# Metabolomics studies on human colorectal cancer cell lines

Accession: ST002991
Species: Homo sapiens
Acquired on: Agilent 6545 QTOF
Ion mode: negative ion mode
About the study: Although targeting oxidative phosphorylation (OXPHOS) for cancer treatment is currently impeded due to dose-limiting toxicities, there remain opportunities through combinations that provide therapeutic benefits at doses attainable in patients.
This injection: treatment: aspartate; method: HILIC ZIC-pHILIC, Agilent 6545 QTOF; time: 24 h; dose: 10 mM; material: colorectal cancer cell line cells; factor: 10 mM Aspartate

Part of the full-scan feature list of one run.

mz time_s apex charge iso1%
308.118 936 2.2e4 - -
179.055 936 1.1e4 - -
209.934 936 1.6e4 - -
170.833 937 1.5e4 - -
210.931 938 6.0e4 - -
286.931 938 2.6e4 - -
252.014 938 9.9e3 - -
208.950 940 7.2e4 - -
210.949 940 3.2e4 - -
956.971 940 2.0e4 - -
435.083 940 1.5e4 - -
289.068 940 1.4e4 - -
258.921 942 1.2e4 - -
92.928 942 1.0e4 - -
208.934 943 1.4e5 - -
955.969 943 1.0e5 - -
957.966 943 3.6e4 1 21
417.095 944 1.3e4 - -
80.917 946 1.8e4 - -
286.911 946 5.2e4 - -
346.055 946 3.5e4 - -
346.076 946 1.9e4 - -
78.919 946 1.5e4 - -
286.931 947 2.6e4 - -
249.027 949 4.4e5 - -
288.927 949 1.3e4 - -
291.065 950 2.0e4 - -
291.085 950 1.0e4 - -
369.041 952 1.1e4 1 15
346.871 953 1.1e4 - -
288.908 955 2.5e4 - -
225.066 955 4.0e4 - -
223.068 956 1.1e5 - -
232.924 956 5.9e4 - -
223.086 956 5.3e4 - -
225.083 956 2.1e4 - -
233.924 956 9.9e3 - -
232.943 957 2.8e4 - -
662.101 963 1.8e4 1 30
187.091 964 3.4e4 1 5
187.108 964 1.8e4 - -
540.052 965 1.4e4 1 24
249.027 967 4.4e5 - -
165.039 967 3.2e4 - -
165.055 968 1.5e4 - -
292.891 969 1.1e4 - -
173.957 971 1.8e4 - -
318.116 972 1.3e4 1 17
174.956 972 1.2e4 - -
172.958 973 1.7e5 - -
172.973 973 8.0e4 1 11
136.937 973 2.1e4 - -
313.930 973 1.2e4 - -
136.951 973 1.0e4 - -
154.947 974 6.7e4 - -
154.962 974 3.6e4 - -
195.050 975 1.5e4 - -
171.006 976 4.2e4 - -
171.021 976 2.1e4 - -
417.095 976 1.1e4 - -
318.095 977 2.4e4 - -
292.036 978 1.5e4 - -
292.015 980 2.9e4 1 19
215.032 981 3.6e4 1 9
215.049 981 1.7e4 1 10
337.904 982 1.3e4 - -
118.051 983 4.0e5 - -
118.064 983 2.1e5 - -
298.115 983 1.7e5 1 12
61.989 983 5.5e4 - -
165.019 983 3.2e4 - -
217.030 983 1.4e4 - -
299.137 983 1.1e4 - -
121.029 984 1.5e4 1 13
74.025 984 2.7e4 - -
74.035 984 1.4e4 - -
61.999 985 2.9e4 - -
242.051 986 1.5e4 - -
352.097 988 1.0e4 - -
188.056 992 7.6e4 - -
361.006 992 1.8e4 - -
161.061 992 4.5e4 1 10
188.073 992 3.6e4 - -
305.044 992 1.2e4 - -
161.045 993 9.3e4 1 8
367.127 993 3.1e4 1 15
231.061 993 2.6e4 1 12
657.122 993 1.4e4 - -
679.104 993 1.2e4 1 33
613.159 994 1.8e4 - -
231.080 994 1.3e4 - -
304.060 994 2.6e4 1 34
635.141 994 2.4e4 1 29
283.029 994 1.6e4 1 17
367.105 995 6.6e4 1 15
366.108 995 1.5e4 - -
304.081 995 1.4e4 - -
99.046 995 1.1e4 - -
307.098 996 1.3e5 - -
143.046 996 1.7e4 - -
288.065 996 1.1e4 1 18
306.075 997 2.6e6 1 9
306.117 997 3.9e5 - -
272.088 997 5.5e4 1 14
272.107 997 2.7e4 1 15
350.039 997 1.3e4 1 17
228.098 997 9.9e3 - -
328.057 997 4.1e4 - -
328.078 997 2.2e4 - -
560.873 998 1.8e4 1 8
261.072 999 1.2e4 - -
88.041 1006 3.0e4 - -
89.025 1006 2.9e4 - -
113.024 1006 1.8e4 - -
89.037 1006 1.5e4 - -
71.024 1006 1.0e4 - -
179.056 1007 5.0e4 1 8
88.052 1007 1.7e4 - -
179.073 1008 2.4e4 - -
71.014 1008 1.8e4 - -
101.025 1008 1.3e4 - -
78.970 1011 1.5e4 - -
96.970 1012 4.6e4 - -
96.982 1013 2.6e4 - -
244.058 1013 1.5e4 - -
95.962 1013 1.2e4 - -
78.960 1014 2.7e4 - -
182.058 1014 1.7e4 - -
177.040 1017 1.8e4 - -
148.050 1017 1.4e4 - -
326.108 1018 2.9e4 - -
326.128 1018 2.4e4 - -
146.046 1019 2.0e6 - -
146.071 1019 3.9e5 - -
102.069 1020 7.5e4 - -
315.080 1020 1.0e4 1 16
128.035 1020 9.9e4 - -
147.064 1020 4.6e4 - -
147.049 1021 8.4e4 - -
326.120 1021 2.5e4 - -
168.028 1021 1.1e4 1 14
128.049 1022 5.2e4 - -
102.056 1022 1.4e5 - -
174.040 1024 6.8e4 1 9
174.057 1024 3.6e4 1 10
314.096 1025 1.1e4 - -
127.051 1028 4.2e4 - -
108.013 1028 1.4e4 1 6
313.112 1028 1.2e4 - -
145.062 1029 8.5e5 - -
145.076 1029 3.3e5 - -
325.124 1029 9.0e4 - -
325.145 1029 4.6e4 - -
127.065 1030 2.0e4 - -
167.044 1030 1.3e4 - -
426.044 1032 1.1e4 - -
292.058 1032 1.0e4 - -
304.069 1034 2.0e4 1 16
126.004 1034 2.3e4 - -
426.020 1034 2.3e4 - -
124.007 1035 6.9e5 - -
124.021 1035 2.8e5 1 3
79.958 1036 4.9e4 - -
79.969 1036 2.6e4 - -
125.011 1037 1.7e4 - -
115.004 1043 3.5e4 1 6
115.016 1043 1.6e4 1 7
279.026 1043 1.4e4 - -
132.030 1043 1.2e6 1 3
132.045 1043 4.2e5 1 5
1045.005 1043 1.0e4 1 30
88.041 1045 1.6e5 - -
88.052 1045 8.9e4 - -
287.048 1045 1.9e4 1 13
114.020 1045 1.6e4 - -
287.068 1048 1.0e4 - -
628.054 1049 1.3e4 - -
606.073 1051 7.7e4 1 22
154.012 1051 1.2e4 1 13
147.030 1063 1.3e4 - -
214.048 1064 1.9e4 1 9
117.019 1065 3.2e4 1 7
117.033 1065 1.6e4 - -
334.895 1072 1.1e4 - -
188.939 1076 1.6e4 - -
228.931 1078 1.1e4 - -
104.035 1082 7.4e4 1 5
104.048 1083 3.8e4 1 4
294.903 1083 1.3e4 1 7
122.967 1084 2.0e4 - -
122.982 1085 1.1e4 - -
400.867 1086 9.9e3 - -
78.960 1103 1.1e4 - -
506.012 1109 1.1e4 1 16
505.987 1111 2.1e4 1 18
89.037 1121 1.1e4 1 8
71.024 1121 1.0e4 - -
89.025 1122 2.4e4 - -
134.032 1122 1.0e4 - -
115.004 1124 9.6e4 1 5
133.029 1124 2.2e5 - -
115.016 1124 4.6e4 1 5
133.015 1125 4.4e5 1 5
71.014 1125 2.2e4 1 5
174.957 1157 1.2e4 - -
136.951 1157 1.2e4 - -
173.957 1158 1.7e4 - -
232.943 1160 2.3e4 - -
174.957 1162 1.1e4 - -
154.947 1163 8.9e4 - -
154.962 1163 4.5e4 - -
232.924 1163 4.4e4 - -
136.937 1163 2.2e4 - -
155.947 1163 1.1e4 - -
172.973 1164 7.2e4 - -
172.958 1169 1.5e5 - -
161.045 1178 2.0e4 - -
179.073 1178 1.9e5 - -
179.056 1179 3.6e5 - -
61.989 1179 1.2e4 - -
180.059 1181 2.4e4 - -
87.009 1181 1.0e4 1 11
180.075 1184 1.2e4 - -
154.062 1211 1.1e4 - -
220.887 1213 1.1e4 - -
160.965 1220 1.1e4 - -
249.022 1221 4.4e5 - -
116.959 1232 1.4e4 - -
61.003 1233 1.7e4 - -
154.915 1234 1.1e4 - -
160.949 1235 2.2e4 - -
60.994 1240 3.2e4 - -
236.861 1241 1.7e4 - -
191.019 1245 3.9e4 1 9
191.037 1250 2.0e4 - -
249.994 1278 5.0e4 - -
249.027 1292 3.5e5 - -
249.027 1298 3.5e5 - -
249.027 1309 3.5e5 - -
249.022 1316 4.4e5 - -
249.994 1320 4.9e4 - -
249.022 1325 4.3e5 - -
174.957 1345 1.1e4 - -
249.994 1352 4.2e4 - -
352.076 1357 1.2e4 - -
198.954 1359 1.3e4 - -
174.957 1364 1.5e4 - -
155.947 1369 1.3e4 - -
173.957 1374 2.1e4 - -
136.937 1377 2.9e4 - -
292.891 1383 1.6e4 - -
172.973 1389 9.4e4 - -
154.947 1391 1.0e5 - -
232.943 1393 2.8e4 - -
232.924 1394 5.3e4 - -
172.958 1394 1.9e5 - -
173.974 1396 1.0e4 - -
249.995 1399 2.7e4 - -
136.951 1399 1.4e4 - -
154.962 1401 5.6e4 - -
196.921 1437 1.1e4 - -
350.860 1443 1.1e4 - -
194.906 1453 3.2e5 - -
192.911 1454 1.8e4 - -
117.928 1454 1.4e4 - -
99.938 1454 1.0e4 - -
116.941 1456 6.2e4 - -
272.903 1456 3.3e4 - -
99.926 1456 2.1e4 - -
273.883 1456 1.5e4 - -
194.922 1457 1.6e5 1 16
195.905 1457 5.2e4 - -
116.929 1458 1.3e5 - -
272.883 1458 6.7e4 - -
176.895 1458 4.0e4 1 21
196.905 1458 2.3e4 - -
176.912 1458 2.0e4 - -
249.994 1481 1.1e4 - -
198.959 1529 1.0e4 - -
435.106 1538 1.3e4 - -
198.959 1539 1.0e4 - -
191.019 1550 1.2e4 - -
328.945 1554 1.2e4 - -
328.924 1556 2.6e4 1 17
435.105 1564 1.5e4 - -
198.960 1564 1.0e4 - -
198.954 1583 1.0e4 - -
388.890 1587 2.7e4 - -
588.853 1590 1.1e4 1 41
484.904 1592 5.2e4 - -
388.912 1594 1.3e4 - -
484.904 1598 4.9e4 - -
435.106 1609 1.7e4 - -
198.955 1619 1.1e4 - -
406.901 1637 2.7e5 1 20
435.107 1638 1.8e4 - -
252.034 1639 1.7e4 - -
484.904 1640 5.5e4 - -
485.879 1640 2.7e4 - -
252.014 1640 3.1e4 - -
408.902 1642 4.3e4 1 19
435.084 1642 3.8e4 - -
406.925 1644 1.4e5 - -
562.857 1646 2.8e4 1 34
484.879 1648 1.1e5 - -
486.878 1649 2.3e4 1 24
466.868 1649 1.5e4 - -
411.111 1660 1.1e4 - -
486.902 1662 1.1e4 - -
417.095 1665 1.0e4 - -
411.089 1667 2.4e4 - -
411.111 1667 1.2e4 1 30
237.143 1673 2.5e4 - -
239.139 1676 1.9e4 - -
237.124 1680 5.0e4 - -
136.937 1701 3.3e4 - -
155.947 1705 1.5e4 - -
154.962 1709 6.7e4 - -
173.974 1710 1.4e4 - -
156.946 1710 1.1e4 - -
292.911 1711 1.3e4 - -
172.958 1712 2.5e5 - -
154.947 1712 1.2e5 - -
136.951 1712 1.6e4 - -
173.957 1713 2.6e4 - -
174.957 1713 1.8e4 - -
172.973 1713 1.2e5 - -
116.929 1722 2.2e4 - -
116.942 1722 9.8e3 - -
194.905 1723 1.2e5 - -
406.900 1723 7.4e4 1 21
188.035 1723 6.7e4 1 13
144.045 1723 6.5e4 1 10
194.921 1723 5.4e4 1 16
272.882 1723 4.3e4 1 17
406.924 1723 3.7e4 1 24
144.060 1723 3.4e4 - -
188.051 1723 3.3e4 - -
170.997 1723 2.1e4 - -
272.902 1723 2.0e4 - -
230.986 1723 2.0e4 - -
195.905 1723 1.9e4 - -
223.170 1723 1.9e4 1 22
238.978 1723 1.7e4 - -
267.160 1723 1.5e4 - -
176.895 1723 1.3e4 - -
171.012 1723 1.3e4 - -
293.176 1723 1.2e4 1 27
180.989 1723 1.1e4 - -
130.993 1723 1.1e4 - -
188.981 1723 1.0e4 - -
93.035 1723 9.9e3 - -
484.879 1724 5.1e4 1 26
562.857 1724 2.6e4 1 33
288.974 1724 1.6e4 - -
196.904 1724 1.1e4 - -
388.890 1724 1.1e4 - -
474.843 1724 2.3e5 1 35
396.863 1724 2.3e5 1 29
396.885 1724 1.2e5 1 29
76.971 1724 6.2e4 - -
475.866 1724 4.2e4 - -
413.877 1724 3.2e4 - -
76.981 1724 3.2e4 - -
552.820 1724 3.1e4 1 39
337.918 1724 3.1e4 - -
335.921 1724 3.1e4 - -
588.849 1724 2.2e4 1 41
570.834 1724 1.9e4 1 42
95.981 1724 1.8e4 - -
510.867 1724 1.6e4 1 34
430.858 1724 1.3e4 - -
640.831 1724 1.2e4 1 38
94.981 1725 3.3e5 - -
336.898 1725 2.8e5 1 22
94.993 1725 1.7e5 - -
336.920 1725 1.4e5 - -
414.877 1725 1.3e5 1 31
232.924 1725 1.2e5 - -
518.850 1725 9.9e4 1 39
335.900 1725 6.4e4 - -
578.817 1725 6.2e4 1 43
456.831 1725 6.0e4 1 35
232.943 1725 5.9e4 - -
395.867 1725 5.5e4 - -
473.846 1725 5.3e4 - -
534.810 1725 5.2e4 1 36
440.871 1725 5.2e4 1 33
596.827 1725 5.1e4 1 44
258.920 1725 5.1e4 1 17
500.839 1725 4.4e4 1 35
517.853 1725 4.1e4 - -
352.858 1725 4.0e4 - -
674.804 1725 3.1e4 1 48
700.800 1725 3.0e4 1 52
198.954 1725 2.7e4 - -
430.834 1725 2.7e4 1 29
412.824 1725 2.7e4 1 33
395.889 1725 2.6e4 - -
439.875 1725 2.6e4 - -
